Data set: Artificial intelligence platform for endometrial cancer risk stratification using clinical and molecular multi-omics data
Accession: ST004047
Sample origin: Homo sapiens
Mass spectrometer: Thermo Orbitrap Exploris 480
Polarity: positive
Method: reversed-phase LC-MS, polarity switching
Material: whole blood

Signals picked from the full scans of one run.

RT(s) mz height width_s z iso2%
209 117.057 1.6e6 2 - -
209 265.035 1.3e6 11 - -
209 284.071 1.3e6 7 - -
209 279.065 1.2e6 6 - -
209 754.189 1.0e6 5 - -
209 228.077 7.8e5 4 - -
209 96.006 7.5e5 5 - -
209 673.205 6.6e5 5 - -
209 792.135 6.4e5 5 - -
209 268.104 6.0e5 7 - -
209 776.169 5.6e5 7 - -
209 275.111 5.3e5 3 - -
209 373.108 2.6e6 5 1 -
209 319.037 2.6e6 7 - -
209 357.130 1.3e6 6 1 -
209 100.024 1.0e6 63 - -
209 243.044 9.5e5 7 - -
209 111.984 9.1e5 111 - -
209 270.061 8.3e5 14 - -
209 289.085 8.3e5 13 - -
209 389.079 5.2e5 5 - -
209 217.065 5.0e5 5 - -
210 126.091 2.4e6 4 - -
210 306.102 1.2e6 4 - -
210 189.135 1.0e6 9 - -
210 223.085 9.8e5 5 - -
210 125.107 9.7e5 5 - -
210 83.536 9.0e5 80 - -
210 403.066 9.0e5 25 - -
210 221.092 7.3e5 7 - -
211 328.084 8.3e5 3 - -
211 591.421 7.8e5 3 - -
211 173.985 4.8e6 129 - -
211 70.013 4.7e6 15 - -
211 90.526 2.3e6 19 - -
211 74.060 1.9e6 19 - -
211 296.214 1.2e6 3 - -
212 334.112 1.1e6 3 - -
212 198.056 8.3e5 3 - -
212 367.150 8.3e5 9 - -
212 180.088 8.1e5 4 - -
212 176.074 7.9e5 6 - -
212 159.008 6.3e5 56 - -
212 682.040 5.2e5 3 3 -
212 296.149 4.8e5 4 - -
212 177.981 4.7e5 42 - -
213 118.123 3.8e6 19 - -
213 80.050 2.1e6 29 - -
213 88.112 1.4e6 21 - -
213 316.096 7.9e5 5 - -
213 384.115 6.5e5 4 - -
213 169.036 5.1e5 11 - -
213 660.346 8.9e5 5 1 -
213 692.045 6.4e5 4 - -
213 335.124 6.2e5 3 - -
213 252.073 4.7e5 4 - -
214 328.139 1.0e6 4 - -
214 350.121 5.1e5 5 - -
215 261.131 3.8e6 5 1 -
215 172.072 2.3e6 4 - -
215 239.149 1.7e6 7 1 -
215 268.152 7.3e5 5 - -
215 83.038 6.6e5 14 - -
215 128.045 5.0e5 3 - -
215 387.201 6.6e5 5 2 -
215 158.118 6.4e5 6 - -
215 773.394 5.0e5 4 1 -
216 333.144 1.1e6 4 - -
216 153.979 7.6e5 108 - -
216 543.314 4.7e5 4 - -
217 464.764 2.5e6 3 2 -
217 512.786 1.9e6 3 2 -
217 261.145 1.1e6 9 - -
217 317.149 1.0e6 5 1 -
218 116.986 3.9e6 31 - -
218 70.013 3.7e6 10 - -
219 88.023 2.4e6 11 - -
219 409.242 8.4e5 5 3 -
219 183.099 6.5e5 5 - -
219 415.026 4.8e5 15 - -
219 88.112 1.7e6 3 - -
220 90.526 2.3e6 10 - -
220 395.089 1.2e6 19 - -
220 355.057 1.1e6 4 - -
220 266.993 5.8e5 12 - -
220 201.033 5.1e5 4 - -
220 613.861 5.1e5 5 - -
221 379.203 2.9e6 5 2 -
221 757.399 2.3e6 5 1 12
221 488.319 2.3e6 4 1 -
221 97.991 2.0e6 128 - -
221 269.031 1.9e6 19 1 -
221 251.020 1.0e6 17 - -
221 244.664 9.0e5 3 - -
221 288.203 8.5e5 5 - -
221 779.380 7.4e5 5 1 -
221 473.107 7.1e5 5 1 -
221 605.327 6.4e5 5 2 -
221 642.336 6.3e5 3 1 -
221 191.008 6.3e5 17 - -
221 705.030 5.5e5 6 3 -
221 244.027 5.5e5 7 - -
221 247.049 5.3e5 11 - -
221 339.073 1.6e6 6 1 -
221 333.023 9.1e5 21 - -
221 228.054 7.2e5 9 - -
221 323.095 6.0e5 5 - -
221 327.079 5.5e5 5 - -
222 253.054 7.7e5 13 - -
222 102.128 5.8e6 27 - -
222 305.157 3.0e6 4 1 -
222 283.175 2.1e6 5 - -
222 88.112 1.5e6 3 - -
222 300.202 6.0e5 4 - -
224 295.129 9.1e5 6 1 -
224 104.992 1.7e6 23 - -
224 262.202 1.6e6 5 - -
224 290.142 9.8e5 3 - -
225 70.013 3.8e6 3 - -
225 245.186 2.4e6 5 1 -
225 114.091 1.3e6 5 - -
225 218.175 8.9e5 5 - -
225 265.204 7.2e5 3 2 -
226 529.400 7.9e5 4 1 -
226 671.847 5.2e5 4 2 -
226 285.100 5.8e6 4 1 7
226 515.263 4.5e6 3 1 5
226 124.024 3.2e6 5 - -
226 302.020 3.0e6 236 - -
226 324.001 2.1e6 277 1 -
226 500.595 1.4e6 3 3 -
226 210.053 9.5e5 3 - -
226 619.624 6.6e5 3 - -
226 901.108 5.3e5 6 3 -
227 177.043 3.6e6 98 - -
227 167.034 9.2e5 6 - -
228 70.013 3.9e6 3 - -
228 367.991 2.2e6 188 1 -
228 258.170 8.9e5 5 - -
228 280.155 6.5e6 3 1 -
228 118.123 5.4e6 15 - -
228 90.526 2.5e6 5 - -
228 318.191 1.3e6 3 1 -
228 229.009 6.2e5 5 - -
228 281.100 5.1e5 3 - -
229 349.183 3.1e6 4 1 -
229 344.228 2.6e6 3 1 -
229 327.201 2.6e6 4 1 -
230 365.157 7.4e5 4 - -
231 785.055 1.2e6 5 3 -
231 99.531 8.6e5 123 - -
232 318.161 2.0e6 3 1 -
232 384.133 8.9e5 3 - -
232 333.144 7.6e5 3 - -
232 71.029 2.8e6 58 - -
233 82.537 4.0e6 43 - -
233 124.024 3.2e6 56 - -
233 212.139 2.1e6 4 1 -
233 344.014 5.2e5 77 - -
234 105.034 5.2e6 6 1 -
234 263.139 3.0e6 3 1 -
234 245.186 2.1e6 4 1 -
234 165.051 1.6e6 115 - -
234 224.029 1.5e6 7 1 -
234 202.047 1.4e6 7 - -
234 95.049 7.7e5 6 - -
234 203.113 6.6e5 88 - -
234 297.145 6.5e5 3 - -
234 258.030 5.4e5 48 - -
234 143.995 4.7e5 88 - -
234 180.066 1.7e6 7 - -
234 289.118 8.4e5 3 - -
234 81.521 7.3e5 107 - -
235 388.254 5.6e6 3 1 -
235 393.209 3.4e6 3 1 -
235 371.227 2.7e6 3 1 -
235 409.183 9.6e5 3 - -
236 159.033 3.2e6 89 - -
236 88.112 2.5e6 17 - -
236 117.022 8.4e5 90 - -
236 371.680 5.5e5 3 - -
236 322.990 5.4e5 19 - -
236 74.060 2.3e6 17 - -
237 262.982 2.6e6 82 - -
237 180.978 2.2e6 84 - -
237 113.096 1.6e6 7 1 -
237 247.004 9.6e5 74 1 -
237 338.968 9.5e5 44 - -
237 95.086 9.4e5 7 - -
237 366.206 7.8e5 4 2 -
238 104.992 2.1e6 13 - -
238 652.805 1.6e6 5 2 -
238 530.788 1.2e6 7 2 -
238 541.779 4.9e5 5 2 -
238 80.050 2.0e6 7 - -
238 344.984 1.0e6 44 1 -
238 197.001 6.5e5 117 - -
238 209.115 5.7e5 3 - -
239 141.005 8.0e5 105 - -
240 453.210 1.4e6 3 1 -
